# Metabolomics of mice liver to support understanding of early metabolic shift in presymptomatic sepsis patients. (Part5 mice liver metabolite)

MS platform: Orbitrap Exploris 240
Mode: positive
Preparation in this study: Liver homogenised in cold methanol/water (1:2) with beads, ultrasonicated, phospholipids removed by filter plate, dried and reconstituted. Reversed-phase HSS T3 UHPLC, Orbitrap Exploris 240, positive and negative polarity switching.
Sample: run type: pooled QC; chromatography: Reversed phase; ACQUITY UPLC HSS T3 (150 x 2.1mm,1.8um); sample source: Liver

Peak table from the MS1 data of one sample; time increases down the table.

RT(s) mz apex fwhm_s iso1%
555 742.718 3.4e5 9 -
555 415.210 3.2e5 5 -
555 372.347 3.2e5 3 -
555 789.371 3.1e5 12 -
555 835.685 3.0e5 12 -
555 783.811 2.8e5 6 92
555 835.917 1.9e5 6 -
556 834.274 1.2e6 9 -
556 292.248 1.2e6 4 -
556 465.249 1.1e6 4 -
556 709.135 7.8e5 10 -
556 363.311 6.6e5 4 -
556 837.445 5.7e5 2 -
556 318.244 5.1e5 3 -
556 675.558 5.0e5 9 -
556 323.200 4.6e5 4 -
556 385.292 4.1e5 3 -
556 747.615 4.0e5 12 -
556 95.085 3.9e5 6 -
556 886.102 3.8e5 10 -
556 886.540 3.7e5 14 -
556 306.264 2.9e5 4 -
556 742.931 2.7e5 11 -
556 123.117 1.9e5 5 -
557 709.435 1.1e6 6 -
557 487.231 1.1e6 4 24
557 503.205 4.0e5 3 -
557 709.084 3.3e5 8 55
557 310.237 3.1e5 3 -
557 268.227 1.0e6 3 -
557 191.179 8.6e5 5 -
557 833.977 6.0e5 5 -
557 788.371 4.2e5 10 -
557 233.190 4.0e5 3 -
557 710.334 3.9e5 18 -
557 837.386 3.3e5 14 -
558 742.824 4.3e5 13 -
558 747.562 3.2e5 9 -
558 835.448 2.4e5 7 -
558 373.306 6.3e5 3 -
559 783.981 2.9e5 5 -
559 945.239 2.1e5 4 -
559 115.039 1.5e5 14 -
560 214.217 1.6e5 3 -
560 429.319 6.4e5 3 -
560 531.257 5.3e5 3 -
561 387.274 5.6e5 9 -
561 645.466 1.5e5 6 -
562 542.324 3.2e5 3 -
563 247.227 4.6e5 5 -
564 361.322 3.0e5 9 -
564 253.216 1.9e5 8 -
564 282.279 1.7e5 13 -
564 623.453 1.6e5 7 -
565 405.285 7.2e5 5 -
565 293.173 2.3e5 4 -
565 473.345 2.1e5 3 -
565 741.458 2.0e5 7 98
565 443.240 1.5e5 5 -
565 413.251 1.5e5 3 -
565 416.355 1.4e5 7 -
566 271.190 3.8e5 4 -
566 344.226 3.7e5 7 -
566 719.444 2.7e5 7 76
566 407.294 1.6e5 9 -
566 637.970 1.4e5 5 -
566 279.232 1.2e5 5 -
566 397.271 1.4e6 11 22
566 739.606 4.7e5 7 46
566 697.432 3.9e5 6 123
566 402.339 2.5e5 12 -
566 364.227 2.1e5 3 -
566 349.181 1.6e5 5 -
567 371.327 1.3e6 4 20
567 390.358 5.0e5 11 26
567 518.324 4.3e5 4 -
567 267.268 3.0e5 11 -
567 615.456 2.8e5 16 79
567 393.309 2.1e5 3 -
567 601.440 1.4e5 14 -
568 675.419 7.7e5 5 71
568 352.306 1.3e5 3 -
568 653.406 8.4e5 7 80
569 592.372 1.2e6 4 33
569 631.393 1.2e6 7 70
571 280.225 2.5e5 5 -
571 660.489 1.9e5 3 -
572 636.399 1.1e6 4 35
572 258.243 9.1e5 6 18
572 616.461 2.1e5 9 -
572 425.215 9.5e5 4 21
572 269.209 2.4e5 5 -
572 264.253 2.2e5 3 -
572 361.222 2.0e5 3 -
572 572.436 2.0e5 3 -
573 107.070 9.6e5 5 -
573 329.160 7.7e5 4 -
573 115.039 1.5e5 6 -
574 294.920 3.1e5 5 -
574 528.410 2.6e5 3 -
